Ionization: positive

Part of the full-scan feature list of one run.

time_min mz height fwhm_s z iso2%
1.54 203.061 8.1e0 4 - -
1.55 360.149 1.0e1 4 - -
1.55 111.979 6.1e0 5 - -
1.55 125.979 2.0e0 4 - -
1.56 288.988 7.1e0 4 - -
1.57 131.933 4.9e0 3 - -
1.57 125.029 4.1e0 7 - -
1.58 112.960 1.1e1 5 - -
1.60 396.039 5.1e0 5 - -
1.60 185.947 4.1e0 4 - -
1.60 114.076 3.0e0 3 - -
1.61 154.974 7.1e0 5 - -
1.62 104.108 1.2e1 6 - -
1.62 147.081 5.1e0 6 - -
1.62 187.948 6.1e0 7 - -
1.63 130.013 6.1e0 4 - -
1.64 278.567 3.0e0 4 - -
1.66 322.591 2.5e1 10 - -
1.66 121.063 1.4e1 4 - -
1.66 112.954 7.1e0 4 - -
1.67 643.180 2.0e1 6 - -
1.67 139.961 9.1e0 4 - -
1.67 107.950 6.1e0 8 - -
1.68 125.058 6.1e0 3 - -
1.69 166.063 3.3e1 7 - -
1.69 201.964 6.1e0 7 - -
1.69 148.063 6.1e0 9 - -
1.70 182.084 1.5e1 8 - -
1.72 287.987 2.0e0 4 - -
1.73 184.975 6.1e0 4 - -
1.73 143.964 2.5e1 9 - -
1.73 172.061 8.1e0 3 - -
1.73 349.064 5.1e0 4 - -
1.74 124.045 8.1e0 3 - -
1.74 193.911 4.1e0 5 - -
1.74 102.092 3.0e0 4 - -
1.75 130.054 2.2e1 9 - -
1.75 644.165 8.6e0 5 - -
1.75 111.020 3.1e0 4 - -
1.76 186.961 2.3e1 6 - -
1.78 323.082 2.0e1 8 - -
1.78 129.022 6.1e0 6 - -
1.78 143.032 6.1e0 5 - -
1.79 104.107 6.1e0 5 - -
1.79 159.957 5.6e0 4 - -
1.80 322.595 3.2e1 6 - -
1.80 514.128 2.5e1 5 - -
1.81 130.966 4.0e1 7 - -
1.81 330.068 3.3e1 5 - -
1.81 145.934 3.2e1 7 - -
1.81 100.514 3.0e0 3 - -
1.82 113.967 3.6e1 4 - -
1.82 643.179 1.9e1 8 - -
1.82 343.976 1.6e1 5 - -
1.82 115.043 4.1e0 5 - -
1.83 128.032 4.1e0 5 - -
1.83 245.079 2.3e1 4 - -
1.83 117.934 2.0e1 3 - -
1.85 130.970 3.8e1 12 - -
1.86 158.006 1.5e1 6 - -
1.88 538.133 2.7e1 4 - -
1.88 171.950 1.1e1 2 - -
1.89 269.166 3.6e1 3 - -
1.89 298.573 2.9e1 5 - -
1.89 119.052 2.2e1 3 - -
1.89 242.560 9.1e0 4 - -
1.89 189.961 3.8e1 4 - -
1.89 217.960 3.4e1 5 - -
1.89 241.159 3.2e1 6 1 -
1.89 259.053 1.1e1 5 - -
1.89 171.996 7.3e0 4 - -
1.91 322.093 2.1e1 6 - -
1.91 260.168 1.8e1 4 - -
1.91 182.976 8.1e0 2 - -
1.91 242.156 8.1e0 4 - -
1.91 157.049 6.1e0 3 - -
1.92 116.073 6.1e0 2 - -
1.92 103.043 4.1e0 6 - -
1.93 159.967 8.1e0 7 - -
1.94 147.054 6.1e0 4 - -
1.95 241.883 7.1e0 3 - -
1.95 391.280 6.1e0 4 - -
1.96 462.260 8.1e0 4 - -
1.97 260.162 2.6e1 3 - -
1.97 121.067 1.5e1 5 - -
1.98 114.972 1.1e1 9 - -
1.98 158.001 9.6e0 4 - -
1.98 143.960 8.2e0 3 - -
1.98 281.062 6.1e0 5 - -
1.99 100.510 7.1e0 2 - -
2.00 202.957 6.1e0 5 - -
2.00 230.150 4.1e0 4 - -
2.00 145.930 1.5e1 4 - -
2.00 143.966 1.3e1 6 - -
2.00 115.966 1.1e1 6 - -
2.01 163.941 5.1e0 3 - -
2.02 158.006 1.4e1 4 - -
2.02 183.980 3.0e0 5 - -
2.03 131.977 4.1e0 5 - -
2.04 187.125 3.0e0 5 - -
